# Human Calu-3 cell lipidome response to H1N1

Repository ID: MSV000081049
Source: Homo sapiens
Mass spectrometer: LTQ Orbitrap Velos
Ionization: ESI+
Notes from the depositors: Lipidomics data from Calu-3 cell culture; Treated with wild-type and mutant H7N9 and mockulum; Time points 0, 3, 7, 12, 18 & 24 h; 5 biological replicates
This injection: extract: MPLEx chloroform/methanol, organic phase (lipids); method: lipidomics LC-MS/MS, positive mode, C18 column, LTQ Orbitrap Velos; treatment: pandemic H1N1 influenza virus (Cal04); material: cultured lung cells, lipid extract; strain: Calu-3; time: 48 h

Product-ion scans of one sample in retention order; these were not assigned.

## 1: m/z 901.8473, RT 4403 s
- 291.2560  35
- 321.3789  40
- 379.2598  28
- 549.6641  74
- 557.7066  33
- 563.6827  254
- 565.0181  36
- 565.7531  31
- 568.1868  36
- 577.7469  132
- 589.6647  65
- 591.6562  144
- 595.7156  26
- 603.7537  45
- 619.7296  974
- 631.6944  105
- 633.6328  50
- 634.2695  26
- 645.6887  1000
- 647.6179  107
- 659.5483  81
- 673.7004  219
- 674.3079  30
- 745.8521  33
- 816.9380  30
- 828.0784  28
- 867.1989  34
- 884.0033  167

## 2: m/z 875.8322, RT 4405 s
- 297.2594  25
- 320.9445  102
- 494.1360  30
- 523.5392  112
- 535.4722  94
- 537.4545  274
- 551.5527  110
- 563.5472  103
- 565.3047  87
- 565.9578  44
- 576.6296  57
- 577.7201  68
- 585.9386  42
- 588.6536  36
- 591.6719  385
- 593.6660  64
- 607.9758  37
- 619.7324  1000
- 647.8365  75
- 763.6801  45
- 811.8243  24
- 817.8895  29
- 829.7887  116
- 830.6581  100
- 836.9851  28
- 841.0542  64
- 848.5796  70
- 867.1913  128

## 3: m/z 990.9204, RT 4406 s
- 95.0843  520
- 96.0876  112
- 97.1000  301
- 109.0998  361
- 111.1154  221
- 121.0996  201
- 123.1154  246
- 247.2374  100
- 265.2479  194
- 266.2523  182
- 377.3684  122
- 378.3775  194
- 577.5112  273
- 578.5133  696
- 579.5198  417
- 604.5355  112
- 605.5364  231
- 606.5446  461
- 607.5488  460
- 661.6000  97
- 662.5989  160
- 663.6140  195
- 688.6201  293
- 689.6266  507
- 690.6382  882
- 691.6406  1000
- 716.6515  545
- 717.6574  797

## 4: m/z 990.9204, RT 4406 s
- 577.5979  346
- 578.5988  795
- 579.5961  517
- 580.7780  36
- 603.5691  59
- 604.6044  140
- 605.6393  312
- 606.6425  539
- 607.6366  371
- 608.7796  20
- 632.7238  20
- 633.7024  39
- 634.7799  59
- 635.6547  41
- 660.7859  28
- 661.6965  104
- 662.7245  239
- 663.7640  196
- 687.7117  131
- 688.7015  336
- 689.7339  704
- 690.7429  1000
- 691.7198  968
- 715.7662  158
- 716.7355  560
- 717.7502  577
- 972.9709  325
- 974.0125  515

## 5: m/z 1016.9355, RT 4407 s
- 603.6050  343
- 604.5807  589
- 605.5500  422
- 606.5905  68
- 607.6907  41
- 631.7296  107
- 632.6324  250
- 633.6292  137
- 634.4894  29
- 660.7455  35
- 661.7941  26
- 687.7208  97
- 688.7250  313
- 689.7104  206
- 690.9069  25
- 714.0531  26
- 714.7186  105
- 715.7579  373
- 716.7172  1000
- 717.6941  932
- 718.6843  28
- 742.7188  56
- 743.7882  51
- 745.7783  26
- 980.9948  32
- 981.9084  41
- 998.9910  460
- 1000.0098  613

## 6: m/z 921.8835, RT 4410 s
- 538.6158  58
- 551.5660  50
- 564.6774  139
- 565.6394  110
- 566.6736  161
- 567.6040  53
- 593.0484  93
- 593.6516  98
- 594.7324  78
- 606.5966  69
- 613.5272  66
- 619.6707  82
- 620.7837  84
- 621.7502  340
- 622.7623  223
- 646.6307  51
- 647.7019  263
- 648.7146  275
- 649.7363  125
- 650.7618  105
- 662.7161  90
- 665.5276  42
- 676.6964  83
- 861.6384  64
- 885.9825  51
- 892.7499  50
- 903.9343  614
- 904.9077  1000

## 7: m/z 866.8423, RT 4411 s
- 167.1956  158
- 315.9196  1000
- 326.0414  148
- 349.2651  379
- 400.7713  211
- 420.2547  205
- 446.5241  501
- 527.7047  282
- 614.2378  324
- 676.0714  197
- 680.8793  272
- 719.2042  589
- 737.6672  369
- 754.6532  245
- 808.0179  346
- 818.9359  183
- 834.9486  880
- 862.1367  932

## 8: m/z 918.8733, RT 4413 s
- 359.2688  52
- 376.1019  64
- 421.2485  118
- 454.2978  204
- 530.2646  218
- 534.8079  62
- 541.3053  107
- 563.9047  120
- 598.5466  112
- 603.6715  262
- 618.7284  250
- 645.7230  1000
- 663.8088  196
- 788.0659  54
- 790.7559  352
- 802.1084  65
- 830.4559  107
- 878.6987  479
- 901.1971  364
- 902.0679  524
- 902.7908  92
- 909.4380  353

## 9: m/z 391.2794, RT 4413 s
- 70.9865  17
- 113.1351  225
- 139.0981  13
- 149.0322  673
- 166.9774  208
- 191.0129  14
- 209.0353  18
- 247.1812  26
- 253.1315  38
- 259.2668  12
- 260.9394  249
- 263.0630  23
- 279.1737  1000
- 289.2332  19
- 291.2651  23
- 293.2749  16
- 303.1998  73
- 316.1145  16
- 331.0905  61
- 333.1192  14
- 335.3224  54
- 345.3922  61
- 347.2094  23
- 355.2285  47
- 359.1735  86
- 373.3483  219
- 374.2792  50
- 385.1750  13

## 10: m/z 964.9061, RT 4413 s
- 95.0843  594
- 96.0874  112
- 97.0999  290
- 109.0998  441
- 110.1030  97
- 111.1153  136
- 121.0995  106
- 123.1152  205
- 135.1145  97
- 137.1306  101
- 149.1302  80
- 239.2331  164
- 240.2365  110
- 265.2489  186
- 266.2526  121
- 550.4850  87
- 577.5107  340
- 578.5140  981
- 579.5171  835
- 606.5465  91
- 607.5499  106
- 662.6072  143
- 663.6145  346
- 664.6224  833
- 665.6252  978
- 689.6297  153
- 690.6376  733
- 691.6409  1000

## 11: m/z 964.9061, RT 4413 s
- 549.6490  40
- 550.5562  94
- 551.5862  66
- 552.6707  34
- 577.6373  418
- 578.6252  975
- 579.6248  787
- 580.6146  46
- 581.5930  38
- 605.7050  31
- 606.7560  110
- 607.7771  121
- 635.7346  44
- 636.7850  36
- 637.7120  41
- 662.7736  149
- 663.7469  431
- 664.7526  846
- 665.7231  1000
- 689.7540  182
- 690.7539  714
- 691.7521  850
- 692.6757  52
- 693.7205  50
- 718.8444  43
- 719.8339  71
- 947.0354  55
- 947.9862  235

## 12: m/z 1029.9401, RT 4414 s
- 397.3103  85
- 443.3665  70
- 659.6813  209
- 669.1324  77
- 677.6976  66
- 701.8278  95
- 715.8055  164
- 729.8337  234
- 731.6112  71
- 742.6335  68
- 759.0834  203
- 759.7833  72
- 770.9119  101
- 777.7050  149
- 827.5540  95
- 908.8245  67
- 925.6278  88
- 932.0312  83
- 966.2542  81
- 969.8641  167
- 992.1692  69
- 995.1062  119
- 999.1293  92
- 999.9368  446
- 1009.7802  159
- 1011.2306  717
- 1012.2438  1000
- 1013.0997  98

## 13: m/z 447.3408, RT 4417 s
- 141.1345  685
- 149.0381  56
- 169.9211  10
- 177.0751  10
- 195.1402  18
- 221.1247  15
- 252.9230  19
- 261.2339  24
- 270.1598  12
- 275.2303  17
- 287.2147  17
- 289.1458  1000
- 290.2609  13
- 294.1438  10
- 300.1846  23
- 303.2539  12
- 307.1823  281
- 331.3586  14
- 375.2975  50
- 388.2350  24
- 390.2972  39
- 391.2740  16
- 405.3368  11
- 419.4022  15
- 429.4369  203
- 430.3229  44
- 431.0350  21
- 435.1133  15

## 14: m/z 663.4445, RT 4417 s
- 239.2172  26
- 551.3510  169
- 607.4235  1000
- 608.1834  28

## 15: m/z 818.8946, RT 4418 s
- 184.0473  262
- 325.3267  272
- 435.2871  177
- 449.3579  497
- 468.5228  275
- 506.4292  304
- 510.2315  606
- 548.6968  378
- 554.5640  205
- 557.5023  189
- 562.6450  425
- 566.4704  266
- 616.4390  588
- 660.5416  571
- 695.6577  228
- 705.7146  565
- 724.4497  412
- 759.7953  486
- 760.9871  1000
- 775.6931  184
- 776.9785  438
- 784.9941  926
- 787.1052  865
- 788.1057  307
- 800.9385  955
- 802.2881  266
- 806.7030  287
- 816.4604  438

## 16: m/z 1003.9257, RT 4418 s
- 95.0843  550
- 97.1000  401
- 109.0997  402
- 111.1153  217
- 121.1000  174
- 123.1152  235
- 135.1152  141
- 149.1290  130
- 265.2491  189
- 311.2325  261
- 578.5170  140
- 591.5256  419
- 592.5284  567
- 605.5416  237
- 606.5450  396
- 619.5548  174
- 620.5616  272
- 676.6234  245
- 689.6343  130
- 690.6343  299
- 701.6408  153
- 702.6355  391
- 703.6495  379
- 704.6533  1000
- 715.6449  142
- 716.6522  336
- 729.6606  135
- 730.6689  526

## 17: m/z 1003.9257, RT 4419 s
- 577.5581  58
- 578.6367  40
- 591.6826  140
- 592.7375  137
- 605.5796  54
- 606.6449  92
- 619.6916  79
- 620.7982  75
- 633.3835  32
- 647.8281  33
- 662.6311  37
- 669.7810  33
- 675.8044  82
- 676.7868  80
- 689.7307  80
- 690.6309  129
- 691.8470  36
- 702.7406  108
- 703.7822  152
- 704.7625  231
- 716.0424  39
- 716.7966  49
- 729.8669  53
- 730.8204  66
- 985.1482  57
- 986.0061  93
- 986.9338  240
- 1003.9187  1000

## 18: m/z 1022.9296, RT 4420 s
- 611.6315  29
- 624.9188  13
- 639.6539  58
- 647.7500  25
- 653.6166  38
- 655.6974  15
- 664.6605  12
- 665.7709  22
- 673.7466  166
- 675.7832  142
- 676.7468  83
- 677.8391  77
- 701.8625  12
- 714.2666  13
- 723.8275  35
- 735.8091  26
- 736.8217  13
- 737.8416  55
- 738.9098  23
- 739.7947  59
- 763.7578  21
- 765.9366  15
- 963.0027  20
- 963.8737  20
- 988.1638  14
- 1004.1683  37
- 1005.9547  1000
- 1007.3375  15

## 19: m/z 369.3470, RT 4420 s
- 95.0844  124
- 97.0999  46
- 107.0841  45
- 109.0998  163
- 119.0839  42
- 121.0996  72
- 123.1152  85
- 133.0993  51
- 135.1149  207
- 147.1147  272
- 149.1304  118
- 161.1303  258
- 163.1457  62
- 175.1456  119
- 189.1611  97
- 201.1609  54
- 203.1765  77
- 215.1762  96
- 229.1917  57
- 233.2230  67
- 243.2072  88
- 247.2384  49
- 257.2229  78
- 259.2384  97
- 273.2538  50
- 287.2691  69
- 327.0733  153
- 369.3465  1000

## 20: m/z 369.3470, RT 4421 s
- 135.0631  451
- 147.0514  361
- 149.1221  295
- 161.0905  662
- 163.1513  135
- 175.1037  177
- 179.1582  132
- 189.1076  457
- 193.2314  112
- 203.1433  509
- 215.1299  296
- 217.2361  236
- 219.2187  355
- 229.1263  326
- 233.2067  679
- 243.1863  1000
- 245.2270  157
- 247.2988  250
- 257.2309  531
- 259.2405  545
- 271.2856  154
- 273.2183  552
- 285.2835  151
- 287.2444  670
- 313.2567  253
- 327.1898  361
- 351.2529  410
- 352.3004  145

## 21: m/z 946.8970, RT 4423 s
- 515.4918  99
- 544.3743  98
- 591.6669  351
- 600.6972  175
- 631.6177  122
- 640.2911  100
- 646.6759  150
- 647.6660  101
- 660.6611  125
- 661.7756  200
- 663.7014  267
- 664.6868  199
- 673.7394  385
- 689.7385  199
- 717.5790  94
- 762.2147  110
- 803.5686  252
- 860.0236  110
- 866.9906  232
- 886.8462  292
- 894.0944  112
- 905.0040  310
- 910.1216  194
- 910.7568  197
- 911.5977  176
- 928.8571  462
- 929.5988  1000
- 930.4165  315

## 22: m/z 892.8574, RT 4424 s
- 441.5389  203
- 457.7663  175
- 563.7118  512
- 573.3517  278
- 587.6985  244
- 608.7026  447
- 611.8230  1000
- 612.6027  246
- 613.6862  318
- 651.5490  247
- 665.4452  344
- 670.9497  293
- 679.5428  213
- 710.9984  692
- 780.1096  296
- 788.8949  374
- 819.1964  196
- 821.8125  298
- 833.6857  322
- 834.7980  480
- 853.9526  214
- 860.0073  393
- 863.7603  369
- 870.2986  313
- 875.5714  644
- 876.2307  187
- 878.3732  316
- 887.3076  280

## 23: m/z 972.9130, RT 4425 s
- 563.6768  89
- 589.4451  100
- 591.6991  69
- 603.6818  42
- 605.6554  45
- 617.6598  82
- 619.8976  27
- 621.6934  50
- 623.9075  36
- 644.6625  48
- 645.6671  73
- 647.7369  60
- 648.6669  29
- 649.7405  65
- 659.7062  35
- 673.7192  648
- 674.4773  40
- 676.8259  31
- 685.8798  37
- 687.9083  75
- 699.6924  87
- 701.7784  28
- 716.5137  38
- 912.8777  48
- 936.9623  74
- 937.9132  52
- 954.8623  262
- 955.9628  1000

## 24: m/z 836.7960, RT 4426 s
- 324.1977  227
- 439.2968  292
- 451.8293  128
- 475.4942  159
- 528.6464  154
- 532.6252  159
- 587.4027  201
- 626.6714  217
- 637.4016  289
- 648.6170  204
- 654.2285  222
- 728.7267  310
- 764.3621  216
- 765.8569  121
- 766.8643  356
- 768.7313  205
- 775.9994  136
- 776.9481  445
- 777.6923  522
- 790.7676  159
- 793.4791  327
- 800.9919  227
- 810.8768  166
- 812.3018  149
- 818.8495  1000
- 819.6893  537
- 821.5765  296
- 834.6495  296

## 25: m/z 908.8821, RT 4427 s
- 184.0781  85
- 309.9916  75
- 343.1786  150
- 551.5978  219
- 578.5093  84
- 579.6348  102
- 595.0323  103
- 606.5666  139
- 607.6115  1000
- 608.6760  113
- 609.8453  146
- 625.5807  88
- 626.7493  309
- 635.7688  548
- 723.4539  118
- 796.6809  224
- 823.7314  87
- 846.7679  80
- 848.6975  122
- 849.8070  134
- 861.2933  80
- 868.0776  148
- 869.1403  80
- 873.4667  174
- 876.2130  98
- 881.1952  98
- 890.8246  696
- 891.7079  297

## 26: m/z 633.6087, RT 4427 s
- 93.0687  107
- 95.0843  1000
- 97.0999  969
- 107.0843  110
- 109.0998  820
- 111.1154  560
- 121.0996  332
- 123.1152  466
- 125.1308  67
- 135.1149  339
- 137.1304  237
- 141.1051  48
- 142.9834  43
- 149.1302  166
- 151.1460  63
- 165.1624  71
- 239.2339  78
- 264.2652  79
- 265.2542  90
- 293.2794  90
- 303.2996  89
- 318.1654  43
- 321.3087  115
- 376.1402  49
- 501.3347  44
- 572.1354  52
- 615.6287  50

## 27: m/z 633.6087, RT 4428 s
- 155.1892  93
- 205.1530  231
- 247.1308  111
- 265.2859  275
- 267.2032  86
- 281.1871  92
- 293.2078  105
- 321.3532  393
- 335.1157  112
- 351.4280  106
- 359.2176  148
- 377.3573  602
- 378.0042  86
- 391.3446  156
- 405.3805  118
- 406.2996  86
- 464.4799  184
- 485.3458  77
- 551.3294  149
- 559.7566  162
- 569.3114  112
- 573.4888  127
- 578.5257  108
- 597.4664  137
- 598.4783  163
- 605.5967  122
- 615.4315  1000
- 616.5402  307

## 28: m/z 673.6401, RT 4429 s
- 93.0686  28
- 95.0844  283
- 97.1000  1000
- 107.0842  28
- 109.0998  213
- 111.1154  513
- 121.0997  88
- 123.1152  113
- 125.1308  143
- 135.1151  99
- 137.1305  41
- 139.1102  19
- 139.1465  17
- 149.1303  50
- 151.1462  34
- 163.1453  24
- 165.1609  21
- 177.1599  14
- 179.1766  15
- 191.1771  12
- 247.2389  42
- 265.2486  66
- 307.2961  14
- 323.2893  38
- 349.3407  14
- 373.3792  20
- 391.3872  31
- 673.6398  158

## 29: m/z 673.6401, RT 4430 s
- 149.0878  35
- 151.1844  21
- 163.1139  41
- 177.1881  23
- 179.1801  30
- 191.0982  27
- 193.2051  39
- 205.2366  45
- 219.2660  29
- 221.2337  18
- 233.2179  48
- 235.2786  41
- 247.2938  39
- 251.3109  21
- 261.2761  45
- 265.2967  35
- 303.3771  31
- 307.3588  109
- 321.2743  50
- 323.1882  58
- 373.4126  512
- 377.4449  19
- 391.4489  1000
- 405.3851  44
- 417.5117  31
- 615.8260  17
- 655.7560  158
- 656.5323  19

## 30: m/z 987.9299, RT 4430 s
- 537.3020  107
- 575.6866  106
- 577.5994  92
- 578.6905  128
- 590.6740  91
- 603.6930  218
- 604.6613  263
- 631.7206  127
- 641.6898  197
- 664.9301  93
- 687.8752  225
- 688.7993  334
- 690.7684  322
- 700.7832  116
- 713.6837  125
- 716.4973  92
- 723.3696  152
- 730.4823  218
- 746.6547  101
- 801.1764  150
- 815.9536  120
- 913.2682  163
- 927.7250  155
- 941.8134  110
- 952.1034  153
- 968.8188  159
- 969.8499  653
- 970.7941  1000

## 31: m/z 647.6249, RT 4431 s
- 93.0686  25
- 95.0843  286
- 97.0638  13
- 97.0999  1000
- 99.1154  17
- 107.0840  26
- 109.0997  233
- 111.1153  504
- 113.1314  14
- 121.0994  55
- 123.1152  113
- 125.1307  126
- 135.1150  65
- 137.1305  40
- 139.1457  15
- 149.1301  34
- 151.1458  27
- 165.1618  22
- 221.2229  12
- 239.2337  57
- 257.2434  20
- 297.2752  44
- 349.3464  12
- 373.3770  18
- 391.3886  28
- 441.2870  16
- 535.2860  12
- 647.6260  147

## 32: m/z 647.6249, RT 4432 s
- 135.0783  24
- 149.0438  26
- 151.1478  29
- 155.1375  23
- 163.1438  33
- 177.2107  22
- 181.0669  30
- 205.2183  27
- 219.2031  41
- 225.2534  23
- 233.2357  26
- 239.1651  26
- 247.1950  53
- 261.2466  41
- 275.3272  41
- 281.2639  50
- 289.2460  72
- 291.3289  42
- 297.2780  74
- 307.3127  73
- 317.2419  23
- 321.3095  30
- 349.2890  30
- 363.4441  77
- 373.3452  529
- 377.4036  25
- 391.3673  1000
- 405.4264  39

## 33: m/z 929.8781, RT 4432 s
- 93.0686  117
- 95.0844  591
- 97.0638  116
- 97.1000  1000
- 103.0744  47
- 107.0841  143
- 109.0998  450
- 111.0790  66
- 111.1154  501
- 121.0996  331
- 123.1152  211
- 125.0944  133
- 125.1310  124
- 135.1149  309
- 137.1309  93
- 139.1099  126
- 147.1153  38
- 149.1304  254
- 151.1460  43
- 153.1253  139
- 163.1458  179
- 167.1412  68
- 177.1611  117
- 181.1562  78
- 191.1772  57
- 247.2376  87
- 257.2439  514
- 265.2493  80

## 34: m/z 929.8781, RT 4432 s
- 321.2130  48
- 405.4596  16
- 563.5571  142
- 577.5443  130
- 591.6414  49
- 605.6895  10
- 617.6802  13
- 619.7296  33
- 645.6488  33
- 647.6810  644
- 655.7430  44
- 659.6298  21
- 661.6465  30
- 673.6746  1000
- 674.7468  13
- 687.8412  31
- 701.7495  17
- 856.1300  21
- 912.0261  20

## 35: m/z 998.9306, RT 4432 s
- 92.8876  262
- 97.1002  392
- 100.0446  263
- 107.0205  289
- 172.9005  310
- 173.0015  289
- 184.0697  538
- 223.0524  309
- 329.7075  311
- 391.0610  331
- 534.6449  289
- 585.4179  287
- 598.3608  275
- 620.3401  329
- 745.6017  308
- 746.5011  1000

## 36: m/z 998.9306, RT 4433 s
- 449.4331  32
- 587.6481  43
- 589.6156  64
- 601.6072  34
- 612.5261  42
- 615.6119  55
- 640.7750  67
- 645.7594  115
- 650.7051  57
- 657.6150  52
- 671.7267  122
- 673.8621  57
- 699.8711  174
- 701.7380  50
- 711.8809  69
- 713.8086  38
- 720.7698  33
- 726.1594  71
- 742.9088  37
- 773.0326  50
- 820.9736  38
- 922.9672  36
- 960.7020  36
- 963.8279  70
- 966.4994  56
- 967.1469  33
- 980.6619  316
- 981.9343  1000

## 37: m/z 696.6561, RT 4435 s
- 97.0190  297
- 106.8865  396
- 133.0844  489
- 194.1421  333
- 242.1194  330
- 250.0998  318
- 277.1427  502
- 311.2911  1000
- 398.0226  395
- 413.0993  387
- 635.2631  334

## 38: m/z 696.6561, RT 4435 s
- 311.3137  439
- 311.9649  136
- 369.2884  546
- 381.0290  141
- 429.6935  171
- 456.4756  244
- 461.3757  132
- 506.3935  137
- 512.2595  229
- 525.2484  117
- 553.6414  140
- 583.0377  115
- 585.5488  122
- 597.7509  131
- 624.5029  226
- 635.6445  327
- 637.7303  186
- 639.4180  191
- 652.6796  147
- 663.6450  119
- 669.2600  119
- 674.9507  133
- 678.5469  188
- 679.7442  1000
- 680.4659  459

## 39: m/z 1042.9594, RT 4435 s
- 93.0686  65
- 95.0843  360
- 97.1000  236
- 107.0839  46
- 109.0997  239
- 111.1154  139
- 121.0996  197
- 123.1153  152
- 135.1151  176
- 137.1308  78
- 149.1306  63
- 247.2386  62
- 265.2491  240
- 293.2798  99
- 321.3106  49
- 349.3412  76
- 359.3613  57
- 377.3723  132
- 603.5254  186
- 631.5569  618
- 633.5782  44
- 659.5875  343
- 687.6187  246
- 689.6385  45
- 715.6499  552
- 741.6661  78
- 743.6806  1000
- 769.7037  51

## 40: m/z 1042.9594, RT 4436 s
- 349.3529  126
- 435.5185  202
- 442.3539  74
- 577.5461  94
- 603.6509  308
- 631.6854  748
- 632.5591  188
- 659.8214  180
- 661.7330  103
- 662.7106  150
- 687.8101  356
- 689.6094  63
- 713.8217  75
- 715.8093  859
- 741.8486  135
- 743.8474  496
- 769.7982  99
- 813.6534  155
- 859.8019  211
- 952.1541  130
- 981.4915  177
- 982.3889  59
- 997.0052  238
- 1007.1514  149
- 1015.1584  259
- 1017.7419  82
- 1024.6807  710
- 1025.9645  1000

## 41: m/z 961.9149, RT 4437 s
- 200.1286  88
- 258.8617  114
- 451.3819  134
- 472.3202  180
- 519.6831  143
- 604.6947  210
- 616.3680  143
- 654.6463  368
- 662.5192  252
- 673.8079  420
- 679.7210  463
- 712.9203  368
- 811.1415  118
- 844.0474  488
- 901.8165  675
- 918.4321  736
- 925.1105  116
- 931.9401  315
- 933.2993  383
- 943.4089  338
- 945.0742  1000
- 953.7135  826

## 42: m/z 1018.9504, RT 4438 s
- 95.0844  409
- 97.1001  237
- 109.0998  312
- 111.1155  148
- 121.0995  202
- 123.1153  158
- 135.1151  116
- 137.1302  81
- 265.2495  205
- 266.2534  134
- 578.5105  91
- 603.5272  86
- 604.5313  286
- 605.5380  306
- 606.5450  412
- 607.5463  255
- 632.5600  147
- 633.5645  197
- 635.5916  103
- 689.6335  88
- 690.6384  246
- 691.6384  302
- 716.6531  243
- 717.6585  476
- 718.6689  745
- 719.6722  1000
- 744.6843  148
- 745.6887  243

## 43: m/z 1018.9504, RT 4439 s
- 577.4913  51
- 578.6190  88
- 579.5441  53
- 603.6122  152
- 604.5891  303
- 605.5945  372
- 606.5885  440
- 607.6001  209
- 631.6323  113
- 632.6068  216
- 633.6188  164
- 634.6443  87
- 635.7374  53
- 662.7092  53
- 663.6732  44
- 688.6995  59
- 689.7057  162
- 690.6898  363
- 691.7306  162
- 715.6981  94
- 716.7308  318
- 717.7467  520
- 718.7385  1000
- 719.7130  585
- 744.7668  140
- 745.7107  118
- 1001.0439  273
- 1001.9834  323

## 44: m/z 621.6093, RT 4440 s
- 131.0402  83
- 155.1101  233
- 169.1314  213
- 253.2612  211
- 279.1009  111
- 281.2597  233
- 291.2848  176
- 292.0494  76
- 309.3515  133
- 339.6803  195
- 347.3122  239
- 351.2111  515
- 365.0202  126
- 369.1353  74
- 375.2987  188
- 395.3615  90
- 409.1131  86
- 416.3143  82
- 433.2523  764
- 523.5331  122
- 565.2476  1000
- 571.5164  170
- 575.2235  107
- 579.5579  189
- 600.2283  109
- 603.5386  636
- 604.3837  367
- 607.0947  146

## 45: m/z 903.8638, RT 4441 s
- 95.0842  285
- 97.0999  466
- 109.0998  185
- 111.1152  223
- 115.9640  56
- 121.0993  146
- 123.1154  148
- 149.1296  83
- 184.0705  231
- 189.9863  56
- 190.9422  51
- 229.2124  65
- 239.2325  64
- 257.2438  1000
- 265.2487  137
- 266.2541  85
- 285.2768  108
- 301.0129  62
- 405.3665  59
- 571.0700  67
- 602.5146  82
- 603.5256  301
- 604.5289  847
- 606.5445  85
- 641.0370  61
- 647.6174  78
- 836.7364  68

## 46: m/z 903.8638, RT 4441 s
- 257.3199  20
- 535.6772  33
- 537.5343  21
- 549.7620  17
- 551.5961  81
- 557.3373  20
- 563.6234  113
- 565.5799  59
- 577.8118  43
- 578.7810  16
- 579.5818  25
- 591.7664  23
- 593.7227  56
- 603.6660  28
- 604.5621  21
- 619.7178  179
- 621.7850  103
- 622.6571  20
- 635.5897  29
- 647.6729  1000
- 649.8706  19
- 675.8071  54
- 826.4835  20
- 844.7012  35
- 867.8815  21
- 869.0333  19
- 885.7581  60
- 886.7144  25

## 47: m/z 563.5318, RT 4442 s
- 127.1155  65
- 177.1387  118
- 195.1298  64
- 223.1816  64
- 225.2412  133
- 265.3145  107
- 281.3023  356
- 289.3033  232
- 303.1710  92
- 307.3212  556
- 323.3281  172
- 327.3242  68
- 433.5051  91
- 450.3548  71
- 451.2368  62
- 487.2925  174
- 503.2365  279
- 504.3492  88
- 505.3216  192
- 507.4167  123
- 515.6219  60
- 520.5747  74
- 527.4094  108
- 544.7261  81
- 545.5097  1000
- 546.3773  448
- 546.9935  80
- 554.7443  121

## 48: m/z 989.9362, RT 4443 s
- 280.3484  74
- 317.2466  76
- 426.1619  65
- 577.7396  136
- 578.6401  302
- 604.5869  431
- 605.5651  84
- 606.6006  291
- 632.7014  65
- 634.5031  65
- 660.6876  65
- 662.7526  151
- 688.7697  332
- 689.7727  389
- 690.5607  1000
- 715.8378  177
- 716.7944  502
- 732.1263  89
- 832.9287  69
- 882.3594  68
- 904.7437  71
- 928.8145  65
- 929.9087  69
- 946.0627  89
- 963.3250  91
- 971.7728  254
- 973.0005  691
- 973.7269  70

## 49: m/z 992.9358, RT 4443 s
- 95.0843  459
- 97.1000  235
- 109.0997  308
- 111.1153  157
- 121.0994  111
- 123.1152  210
- 135.1148  101
- 239.2342  129
- 265.2487  158
- 266.2520  140
- 398.9898  173
- 400.9915  161
- 577.5090  307
- 578.5139  717
- 579.5169  588
- 605.5427  152
- 606.5438  396
- 607.5476  344
- 622.9604  93
- 640.9680  196
- 664.6198  100
- 690.6372  274
- 691.6439  546
- 692.6526  774
- 693.6565  1000
- 717.6604  103
- 718.6683  483
- 719.6718  870

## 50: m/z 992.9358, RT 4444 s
- 550.5178  14
- 577.6105  405
- 578.5798  950
- 579.5890  593
- 580.5078  26
- 605.6683  172
- 606.6327  587
- 607.6300  470
- 635.6959  23
- 662.7686  19
- 663.7290  71
- 664.7173  128
- 665.7319  96
- 689.7578  82
- 690.6992  447
- 691.7224  799
- 692.7391  1000
- 693.7349  985
- 710.6880  16
- 717.7396  211
- 718.7267  692
- 719.7490  760
- 720.9744  46
- 721.8887  37
- 746.8165  17
- 974.3466  21
- 974.9611  65
- 976.0358  265

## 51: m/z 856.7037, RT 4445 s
- 183.9742  1000
- 236.1138  13
- 490.5939  10
- 565.2729  15
- 574.1014  18
- 592.4653  14
- 673.7354  22
- 711.7567  22
- 744.8833  24
- 755.1929  19
- 796.7932  20
- 814.4501  13
- 819.4502  10
- 821.9860  26
- 824.1614  15
- 828.9360  29
- 837.9723  20
- 838.8457  20
- 839.9961  51
